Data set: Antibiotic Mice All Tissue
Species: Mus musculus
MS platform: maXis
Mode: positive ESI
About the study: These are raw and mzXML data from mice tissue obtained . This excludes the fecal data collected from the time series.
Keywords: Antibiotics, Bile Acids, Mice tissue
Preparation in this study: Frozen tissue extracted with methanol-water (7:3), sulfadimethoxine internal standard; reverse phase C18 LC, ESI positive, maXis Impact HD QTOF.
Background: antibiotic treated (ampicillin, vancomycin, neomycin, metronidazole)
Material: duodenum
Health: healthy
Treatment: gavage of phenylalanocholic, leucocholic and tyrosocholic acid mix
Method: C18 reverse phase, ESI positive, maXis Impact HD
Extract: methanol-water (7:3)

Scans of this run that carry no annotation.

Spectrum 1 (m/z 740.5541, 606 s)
740.5519/100,313.2708/18,599.5056/12,601.5063/12,600.5060/8,184.0680/7,602.5063/6,203.1800/5,314.2727/5,142.0263/4,93.0690/4,384.9151/4,199.1500/4,356.0583/4,123.0793/4,341.0057/4,355.0530/4,185.0624/4,119.0858/4,133.0996/3,303.0332/3,269.2102/3,369.1194/3,560.4577/3

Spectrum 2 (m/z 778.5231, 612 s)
184.0715/100,126.0224/38,462.2669/31,337.2470/22,355.0572/16,319.2403/14,480.2656/14,355.2585/13,462.2281/12,356.0625/12,161.1255/11,481.2802/9,147.1172/9,359.0318/9,223.0687/8,208.0551/7,338.2593/7,213.1552/7,356.2691/7,373.2584/6,359.0597/6,422.3559/6,463.2599/6,300.0690/6,132.1031/6,135.1140/6,498.2816/6,127.0308/5

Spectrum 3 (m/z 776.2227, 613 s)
355.0687/100,299.0581/62,223.0596/51,371.0968/38,359.0253/35,356.0695/32,357.0654/21,462.2638/19,480.2667/18,126.0184/16,184.0714/15,360.0277/12,372.1047/12,355.2546/12,285.0060/11,281.0478/11,429.0894/10,342.0160/10,225.0481/10,430.0953/10,297.0765/9,341.0243/9,415.0305/9,300.0613/8,301.0598/8,337.2563/8,445.1223/8,503.1092/7

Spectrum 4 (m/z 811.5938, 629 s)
184.0698/100,185.0743/13,146.9828/13,86.1007/5,353.8004/5,625.5193/5,304.0730/5,627.5296/5,643.5306/4,486.2505/4,150.1028/4,337.2774/4,242.1987/4,673.5427/4

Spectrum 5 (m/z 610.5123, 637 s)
264.2639/100,282.2739/21,265.2719/14,164.9165/14,310.3046/7,145.0931/7,135.1146/6,151.0732/6,147.1252/6,162.9035/6,169.0982/6,276.1283/5

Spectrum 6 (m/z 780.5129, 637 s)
184.0718/100,722.5358/22,723.5504/12,164.9203/8,185.0821/7,186.0801/7,480.2822/7,190.1240/6,338.2446/6,190.9028/6,462.2779/6,223.0480/6,129.0167/5,184.0230/5,722.6251/5,520.2224/5,128.0211/5,359.0362/5,573.4891/5

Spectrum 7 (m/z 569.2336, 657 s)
164.9175/100,142.9388/15,166.9071/12,282.2892/9,294.1030/7,311.3231/6,291.8473/6,513.2766/6,189.0309/6

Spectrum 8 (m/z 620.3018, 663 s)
333.0611/100,335.0615/59,539.9995/36,521.2150/36,522.2227/20,334.0721/19,477.9815/19,523.2253/15,524.2151/14,558.0041/12,315.0555/12,164.9289/11,455.9856/11,317.0652/10,359.0916/9,336.0612/8,191.1319/8,208.9683/8,540.9944/8,82.9456/7,176.0621/7,426.1462/7

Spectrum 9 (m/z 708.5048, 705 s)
607.3848/100,551.3207/99,663.4513/78,495.2624/69,608.3857/44,552.3260/40,496.2642/31,664.4525/28,639.4930/26,665.4539/13,553.3278/11,439.2083/9,609.3865/9,640.4951/8,640.4637/6,254.8205/5,495.2082/5,663.3253/4,552.2587/4,551.1948/4,223.8769/3,641.4530/3,134.9987/3,260.0697/3,305.9130/3,441.2101/3

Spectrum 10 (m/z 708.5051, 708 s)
551.3217/100,607.3825/91,663.4466/73,495.2574/61,552.3231/35,608.3851/35,664.4490/34,496.2626/22,439.1987/9,553.3318/8,609.3910/7,665.4503/7,639.4851/6,497.2600/3,640.4867/2,552.2475/2

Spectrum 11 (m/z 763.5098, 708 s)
101.0688/100,639.4857/14,101.0499/13,102.0739/12,100.1116/5,551.3148/5,337.2672/5,607.3927/4,664.4830/4,217.0576/4

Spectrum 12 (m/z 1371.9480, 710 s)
708.5012/100,709.5114/49,663.4486/28,664.4502/20,710.4984/13,663.4014/6,709.4323/5,711.5146/5,450.9911/5,665.4543/5,663.3605/5,708.3195/5,306.8570/4,608.3877/4

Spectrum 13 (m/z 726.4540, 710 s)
685.4284/100,686.4311/44,687.4323/10,685.3384/5

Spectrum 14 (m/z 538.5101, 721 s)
264.2651/100,265.2661/26,282.2742/19,252.2670/16,256.2582/7,176.0641/6,264.3123/4,81.0591/4,266.2657/4,449.2376/4,299.2309/3,253.2700/3

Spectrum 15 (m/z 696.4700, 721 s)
560.4965/100,561.4987/35,653.3083/28,656.3192/15,391.2777/10,237.0831/8,222.8757/7,655.2952/7,393.0998/7,260.9441/6,199.1331/6,134.9990/6,560.4158/5

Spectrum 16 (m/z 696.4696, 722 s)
560.4952/100,561.5032/34,653.3112/13,654.3135/11,562.4988/11,655.3031/8,560.3818/5,190.9079/5,410.9395/4,587.1003/4

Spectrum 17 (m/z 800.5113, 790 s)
148.0045/100,502.2607/83,520.2734/62,521.2726/26,538.2750/19,800.5147/16,484.2407/14,146.9793/14,539.2779/14,184.0738/12,503.2554/11,619.4792/11,504.2512/9,520.1943/9,337.2775/7,518.2535/7,676.4905/7,338.2526/7,337.2533/7,481.2634/6,657.4864/6,675.4552/6,782.4985/6,511.2803/5,251.9499/5,283.9941/5,783.4978/5,121.0698/5

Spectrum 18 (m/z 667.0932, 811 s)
622.0285/100,623.0275/17,129.1012/10,200.1395/6,156.0701/5,621.9559/4,152.0170/4,630.9857/4,120.0838/4,115.0436/4,226.1163/4,147.0660/4,159.0750/4,101.0743/3,197.1229/3,216.1231/3,283.8746/3

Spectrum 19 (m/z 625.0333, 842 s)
622.0293/100,623.0314/26,540.0049/14,477.9891/6,558.0183/5,541.0094/4,475.9932/3,455.9844/3,393.9725/2
